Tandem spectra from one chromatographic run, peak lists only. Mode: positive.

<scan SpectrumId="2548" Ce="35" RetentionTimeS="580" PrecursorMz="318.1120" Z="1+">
<masses>219.017 221.041 230.033 248.044 254.033 268.049 270.065 272.044 272.080 288.075 290.090 295.096 313.106 318.112</masses>
<heights>7 9 14 45 30 10 21 16 19 19 81 90 100 31</heights>
</scan>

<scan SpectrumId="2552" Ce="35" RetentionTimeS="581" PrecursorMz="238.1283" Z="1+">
<masses>192.989 196.961 211.000 214.971 215.972</masses>
<heights>3 8 4 100 3</heights>
</scan>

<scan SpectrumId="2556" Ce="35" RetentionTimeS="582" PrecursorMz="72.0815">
<masses>53.039 55.055 56.050 57.058 72.081</masses>
<heights>1 13 1 4 100</heights>
</scan>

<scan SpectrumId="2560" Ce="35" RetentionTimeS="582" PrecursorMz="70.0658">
<masses>53.039 68.050 70.066</masses>
<heights>1 2 100</heights>
</scan>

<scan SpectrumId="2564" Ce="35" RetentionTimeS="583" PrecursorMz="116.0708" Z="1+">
<masses>70.066 116.071</masses>
<heights>100 35</heights>
</scan>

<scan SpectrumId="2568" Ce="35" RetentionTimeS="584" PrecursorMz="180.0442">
<masses>56.966 57.071 97.992 116.002 134.013 134.999 139.018 152.023 153.010 156.981 157.029 157.046 174.992 176.026</masses>
<heights>100 5 26 61 60 14 9 15 17 12 8 5 19 7</heights>
</scan>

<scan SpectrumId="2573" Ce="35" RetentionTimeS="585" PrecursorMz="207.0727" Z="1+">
<masses>100.025 115.024 118.035 120.014 133.035 140.056 143.030 158.066 161.029 161.041 166.046 175.816 184.044 198.971</masses>
<heights>41 8 31 12 8 13 100 16 29 27 19 9 59 15</heights>
</scan>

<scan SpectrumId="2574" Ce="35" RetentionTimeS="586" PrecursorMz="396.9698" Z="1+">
<masses>79.922 97.018 101.875 192.990 210.999 216.005 226.929 235.248 239.022 256.982 277.751 310.989 378.112</masses>
<heights>35 33 36 100 61 71 44 41 55 34 39 40 37</heights>
</scan>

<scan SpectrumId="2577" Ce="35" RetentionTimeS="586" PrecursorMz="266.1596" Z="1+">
<masses>56.029 85.029 87.033 105.873 126.919 128.146 191.025 214.042 216.755 216.970 220.051 243.068 249.197 255.936</masses>
<heights>8 10 10 8 9 9 100 12 28 18 60 28 17 8</heights>
</scan>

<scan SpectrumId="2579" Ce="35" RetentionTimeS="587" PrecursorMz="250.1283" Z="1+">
<masses>77.895 88.022 134.027 136.062 222.042</masses>
<heights>10 44 100 18 28</heights>
</scan>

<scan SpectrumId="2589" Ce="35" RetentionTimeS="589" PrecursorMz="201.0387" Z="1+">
<masses>57.071 68.100 85.029 103.083 124.833 136.996 154.970 155.007 160.012 172.996 178.023 196.012</masses>
<heights>17 11 12 11 12 53 29 85 65 18 100 27</heights>
</scan>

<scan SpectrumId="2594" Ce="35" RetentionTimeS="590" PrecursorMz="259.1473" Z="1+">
<masses>68.917 92.939 117.899 153.000 189.165 194.966 212.976 217.159 217.980 219.853 231.174 235.992</masses>
<heights>6 6 5 5 5 6 89 10 5 5 11 100</heights>
</scan>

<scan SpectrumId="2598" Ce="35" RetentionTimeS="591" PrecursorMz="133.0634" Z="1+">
<masses>59.024 61.958 65.903 72.082 88.022 105.070 112.874 115.004 127.838</masses>
<heights>33 37 39 100 35 42 33 35 35</heights>
</scan>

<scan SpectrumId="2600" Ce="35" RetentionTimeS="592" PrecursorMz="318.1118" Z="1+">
<masses>201.007 219.017 230.033 248.044 254.033 268.049 270.064 272.044 272.080 288.074 290.090 295.096 313.106 318.112</masses>
<heights>7 11 12 35 26 11 19 14 17 17 69 77 100 28</heights>
</scan>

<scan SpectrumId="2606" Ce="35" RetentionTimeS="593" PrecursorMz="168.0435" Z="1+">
<masses>84.012 102.022 120.033 121.994 122.012 125.038 140.004 140.022 143.048 145.010 145.028 163.020 163.038 168.044</masses>
<heights>10 86 64 7 28 10 6 17 8 17 100 14 43 27</heights>
</scan>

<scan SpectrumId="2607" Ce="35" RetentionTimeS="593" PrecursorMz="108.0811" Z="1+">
<masses>51.989 66.997 82.094 108.081</masses>
<heights>1 1 1 100</heights>
</scan>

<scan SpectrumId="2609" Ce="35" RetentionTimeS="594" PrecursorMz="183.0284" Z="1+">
<masses>110.072 118.986 134.999 136.000 136.996 154.010 155.007 160.012 166.135 176.025 178.023 183.029</masses>
<heights>6 3 3 4 74 4 100 31 3 2 53 7</heights>
</scan>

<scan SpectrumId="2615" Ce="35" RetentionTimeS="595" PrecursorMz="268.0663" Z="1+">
<masses>131.019 145.035 163.045 177.025 186.062 199.045 201.061 217.056 218.787 219.071 227.040 245.051 263.061 268.067</masses>
<heights>3 16 24 2 2 17 6 7 4 2 14 100 10 21</heights>
</scan>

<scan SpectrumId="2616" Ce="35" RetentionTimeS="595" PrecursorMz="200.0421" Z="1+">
<masses>59.027 68.976 75.910 132.991 136.000 146.007 153.010 154.010 159.008 159.016 170.068 177.026 182.033 196.938</masses>
<heights>19 17 24 19 56 16 20 71 16 69 20 100 17 15</heights>
</scan>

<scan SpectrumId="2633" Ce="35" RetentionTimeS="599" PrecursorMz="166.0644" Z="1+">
<masses>82.014 84.012 100.025 102.004 102.022 118.035 120.014 120.033 125.020 125.038 138.025 143.030 143.048 161.041</masses>
<heights>22 17 88 12 92 45 30 62 6 10 7 100 17 30</heights>
</scan>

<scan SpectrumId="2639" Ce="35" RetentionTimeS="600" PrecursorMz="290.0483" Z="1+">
<masses>88.076 109.026 208.011 215.112 215.126 242.248 249.022 267.032 285.043 290.048</masses>
<heights>2 5 4 10 6 5 3 100 7 23</heights>
</scan>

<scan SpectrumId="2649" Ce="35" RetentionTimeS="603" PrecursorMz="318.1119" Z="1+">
<masses>217.099 219.017 230.033 248.044 254.033 268.049 270.064 272.043 272.080 288.075 290.090 295.096 313.106 318.112</masses>
<heights>13 9 13 51 29 10 23 13 16 17 75 69 100 27</heights>
</scan>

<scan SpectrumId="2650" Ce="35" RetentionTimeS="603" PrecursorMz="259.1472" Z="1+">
<masses>56.029 77.998 96.031 97.930 212.976 214.769 214.782 217.159 231.173 234.946 235.992</masses>
<heights>7 10 8 8 100 26 82 9 17 7 77</heights>
</scan>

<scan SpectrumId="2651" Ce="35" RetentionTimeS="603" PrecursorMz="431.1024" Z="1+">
<masses>145.035 163.045 199.045 213.061 217.056 227.040 231.071 245.051 263.061 268.067 313.076 331.087 404.996 431.104</masses>
<heights>17 24 19 9 8 18 21 100 8 14 19 29 9 31</heights>
</scan>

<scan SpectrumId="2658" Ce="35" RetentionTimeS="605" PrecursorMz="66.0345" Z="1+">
<masses>52.934 59.070 66.035</masses>
<heights>2 3 100</heights>
</scan>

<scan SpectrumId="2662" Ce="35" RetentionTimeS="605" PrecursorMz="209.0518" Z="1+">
<masses>75.021 102.022 134.826 145.010 145.015 145.028 145.035 163.020 163.038 163.045 168.051 186.061 186.079</masses>
<heights>8 16 11 48 10 28 57 43 13 100 25 39 11</heights>
</scan>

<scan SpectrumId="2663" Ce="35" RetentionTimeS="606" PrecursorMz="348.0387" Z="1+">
<masses>141.982 142.098 219.052 225.007 231.949 238.986 243.017 254.928 280.171 303.040 307.012 325.023 348.039</masses>
<heights>2 2 2 6 2 2 21 3 2 3 7 100 26</heights>
</scan>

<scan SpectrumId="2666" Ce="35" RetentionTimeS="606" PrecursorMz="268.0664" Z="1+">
<masses>131.019 145.035 163.045 177.025 186.061 199.045 201.061 217.031 217.056 219.071 227.040 245.051 263.061 268.067</masses>
<heights>3 14 23 3 3 18 6 2 8 3 15 100 10 22</heights>
</scan>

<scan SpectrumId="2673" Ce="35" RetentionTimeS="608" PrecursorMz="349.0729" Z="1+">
<masses>217.004 235.015 240.020 244.018 259.051 285.030 303.041 321.052 326.025 326.057 349.072</masses>
<heights>28 11 4 2 5 11 100 2 16 27 6</heights>
</scan>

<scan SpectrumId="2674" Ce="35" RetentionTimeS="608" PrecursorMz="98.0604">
<masses>56.966 68.050 70.066 98.061</masses>
<heights>52 3 34 100</heights>
</scan>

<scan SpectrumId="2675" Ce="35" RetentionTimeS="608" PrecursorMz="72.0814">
<masses>55.055 57.058 72.081</masses>
<heights>12 4 100</heights>
</scan>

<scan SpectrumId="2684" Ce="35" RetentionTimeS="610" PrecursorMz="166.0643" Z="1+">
<masses>82.014 84.012 100.025 102.022 118.035 120.014 120.033 123.041 125.020 125.038 138.025 143.030 161.041 161.058</masses>
<heights>23 15 81 79 44 30 52 5 6 8 7 100 32 4</heights>
</scan>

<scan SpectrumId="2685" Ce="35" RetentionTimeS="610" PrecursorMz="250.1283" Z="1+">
<masses>69.049 71.920 79.049 88.022 88.025 128.133 134.027 136.062 160.056 199.045 217.056 217.787 217.800 217.956</masses>
<heights>8 7 7 40 8 9 100 20 7 8 9 16 31 8</heights>
</scan>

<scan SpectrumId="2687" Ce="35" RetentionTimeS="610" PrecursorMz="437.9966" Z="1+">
<masses>77.906 88.111 89.060 133.086 155.978 274.959</masses>
<heights>52 48 84 52 44 100</heights>
</scan>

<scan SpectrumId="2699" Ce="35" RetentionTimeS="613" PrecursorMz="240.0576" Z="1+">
<masses>137.041 142.046 144.026 160.057 162.036 192.990 193.990 194.137 212.001 216.969 217.006 217.042 235.017 240.058</masses>
<heights>14 14 11 12 17 12 100 20 83 82 50 28 38 26</heights>
</scan>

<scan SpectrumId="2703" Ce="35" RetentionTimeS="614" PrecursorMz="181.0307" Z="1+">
<masses>116.989 134.999 153.009 158.015 176.025 181.031</masses>
<heights>5 92 100 40 57 5</heights>
</scan>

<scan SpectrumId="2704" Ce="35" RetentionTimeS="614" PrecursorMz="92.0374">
<masses>52.019 61.895 65.027 92.037</masses>
<heights>100 7 15 9</heights>
</scan>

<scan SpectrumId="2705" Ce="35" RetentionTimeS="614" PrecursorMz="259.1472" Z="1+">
<masses>50.928 65.911 77.993 112.136 134.138 147.867 189.163 212.976 217.158 217.963 220.781 231.174 235.992</masses>
<heights>5 5 5 4 6 5 6 100 9 31 5 8 83</heights>
</scan>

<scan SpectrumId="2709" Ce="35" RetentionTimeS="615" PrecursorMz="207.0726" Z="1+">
<masses>73.066 82.014 100.025 118.035 120.014 140.056 143.030 158.066 161.029 161.041 166.046 184.044 198.971 202.056</masses>
<heights>7 10 37 25 10 15 100 14 17 18 27 34 7 15</heights>
</scan>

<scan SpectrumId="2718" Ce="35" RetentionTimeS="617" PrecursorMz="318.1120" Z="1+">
<masses>201.007 219.017 230.033 248.044 254.033 268.048 270.064 272.044 272.080 288.075 290.091 295.096 313.107 318.112</masses>
<heights>9 10 14 45 25 11 21 13 21 19 73 85 100 26</heights>
</scan>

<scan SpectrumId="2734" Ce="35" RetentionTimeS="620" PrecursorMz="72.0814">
<masses>55.055 56.050 57.058 72.081</masses>
<heights>12 1 4 100</heights>
</scan>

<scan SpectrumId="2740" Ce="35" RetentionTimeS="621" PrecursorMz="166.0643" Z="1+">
<masses>82.014 84.012 100.025 102.022 118.035 120.014 120.033 123.041 125.038 138.025 143.030 143.048 161.041 161.059</masses>
<heights>21 15 82 81 43 30 57 5 8 8 100 13 26 6</heights>
</scan>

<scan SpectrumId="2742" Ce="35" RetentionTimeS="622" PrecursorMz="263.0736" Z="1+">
<masses>119.030 137.041 142.046 144.025 160.057 162.036 199.031 214.002 217.042 222.047 236.953 240.018 240.057 258.028</masses>
<heights>47 54 47 30 49 68 19 20 100 9 11 14 71 14</heights>
</scan>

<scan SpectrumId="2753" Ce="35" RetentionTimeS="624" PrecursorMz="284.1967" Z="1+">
<masses>54.931 72.979 78.012 84.925 99.062 116.917 151.925 239.139 242.741 255.976 272.815</masses>
<heights>22 20 24 20 25 24 21 100 24 24 23</heights>
</scan>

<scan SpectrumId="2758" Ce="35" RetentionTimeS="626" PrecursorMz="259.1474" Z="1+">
<masses>53.024 57.071 59.969 60.905 130.105 136.964 159.950 175.112 212.976 217.159 220.102 235.992</masses>
<heights>4 6 5 5 4 4 5 5 100 10 22 84</heights>
</scan>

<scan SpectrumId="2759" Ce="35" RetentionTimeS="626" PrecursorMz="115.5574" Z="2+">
<masses>55.055 70.066 72.081 73.085 74.938 92.949 98.060 98.097 110.959 216.367</masses>
<heights>9 34 100 5 5 5 2 8 2 10</heights>
</scan>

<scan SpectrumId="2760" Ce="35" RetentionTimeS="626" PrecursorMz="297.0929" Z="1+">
<masses>154.035 166.035 172.045 180.050 184.045 198.061 202.056 226.055 251.012 256.066 273.963 274.077 291.960 297.093</masses>
<heights>30 17 41 24 21 17 30 20 17 22 49 100 30 34</heights>
</scan>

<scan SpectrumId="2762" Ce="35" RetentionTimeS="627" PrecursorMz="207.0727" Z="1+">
<masses>78.092 100.025 115.024 115.964 118.035 120.014 133.034 140.056 143.030 161.029 161.041 166.046 172.154 184.045</masses>
<heights>5 38 6 5 22 10 8 6 100 19 27 25 6 27</heights>
</scan>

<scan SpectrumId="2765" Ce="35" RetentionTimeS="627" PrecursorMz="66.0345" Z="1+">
<masses>63.488 64.155 66.035</masses>
<heights>3 3 100</heights>
</scan>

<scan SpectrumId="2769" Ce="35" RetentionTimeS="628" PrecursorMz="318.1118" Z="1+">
<masses>219.017 230.033 248.044 254.033 268.049 270.064 272.044 272.080 286.059 288.075 290.090 295.096 313.106 318.112</masses>
<heights>9 16 44 27 12 18 15 16 7 16 79 72 100 27</heights>
</scan>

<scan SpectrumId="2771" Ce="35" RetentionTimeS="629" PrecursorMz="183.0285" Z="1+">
<masses>100.025 110.072 118.035 118.986 136.000 136.996 142.035 154.010 155.007 157.046 160.012 160.045 178.023 183.028</masses>
<heights>5 4 6 5 5 90 10 5 100 4 39 10 61 7</heights>
</scan>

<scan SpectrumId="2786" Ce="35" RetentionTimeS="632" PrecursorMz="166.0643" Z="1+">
<masses>82.014 84.012 100.025 102.022 118.035 120.014 120.033 123.041 125.020 125.038 138.025 143.030 143.048 161.041</masses>
<heights>24 18 82 100 43 28 62 5 6 12 8 97 14 25</heights>
</scan>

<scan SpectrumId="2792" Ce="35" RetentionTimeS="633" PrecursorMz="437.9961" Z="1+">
<masses>59.074 69.021 93.938 224.780 224.791 274.960 298.148 342.047 410.281</masses>
<heights>45 60 54 76 59 100 48 50 51</heights>
</scan>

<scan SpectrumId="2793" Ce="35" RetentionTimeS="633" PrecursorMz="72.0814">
<masses>55.055 57.058 72.081</masses>
<heights>12 4 100</heights>
</scan>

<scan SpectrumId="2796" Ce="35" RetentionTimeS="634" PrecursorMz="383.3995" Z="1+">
<masses>62.924 65.957 95.953 114.021 123.917 177.991 183.140 184.859 193.133 266.957 352.687</masses>
<heights>43 42 56 49 45 56 44 45 100 78 54</heights>
</scan>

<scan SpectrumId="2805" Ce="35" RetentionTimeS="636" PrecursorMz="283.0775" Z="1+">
<masses>74.061 112.025 130.035 142.035 160.045 178.056 183.061 214.056 217.965 242.051 254.976 260.061 278.072 283.077</masses>
<heights>6 2 10 10 65 20 9 9 9 23 4 100 4 22</heights>
</scan>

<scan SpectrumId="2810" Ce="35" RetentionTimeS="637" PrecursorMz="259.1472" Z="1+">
<masses>58.004 71.030 89.875 102.081 105.111 194.966 212.976 221.037 235.992</masses>
<heights>5 5 5 6 7 8 100 23 92</heights>
</scan>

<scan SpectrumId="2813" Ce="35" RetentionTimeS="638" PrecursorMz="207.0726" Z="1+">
<masses>92.045 100.025 118.035 120.015 140.055 141.051 143.030 158.066 161.030 161.041 166.046 179.041 184.045 202.056</masses>
<heights>6 43 17 12 9 7 100 8 14 21 27 7 32 8</heights>
</scan>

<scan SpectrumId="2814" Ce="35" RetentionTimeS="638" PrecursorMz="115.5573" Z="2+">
<masses>55.055 70.066 72.081 73.085 74.938 92.949 98.097 110.959 133.975</masses>
<heights>10 24 100 5 5 5 10 3 4</heights>
</scan>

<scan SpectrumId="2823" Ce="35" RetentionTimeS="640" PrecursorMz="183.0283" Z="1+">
<masses>110.071 118.035 118.986 134.999 136.000 136.996 142.035 153.009 154.010 155.007 160.012 160.046 178.023 183.029</masses>
<heights>5 3 5 3 4 82 11 2 6 100 35 18 58 7</heights>
</scan>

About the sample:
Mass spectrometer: Q Exactive
Method: HILIC positive mode DDA
Material: standard mix of compounds in water
Run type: standard
Run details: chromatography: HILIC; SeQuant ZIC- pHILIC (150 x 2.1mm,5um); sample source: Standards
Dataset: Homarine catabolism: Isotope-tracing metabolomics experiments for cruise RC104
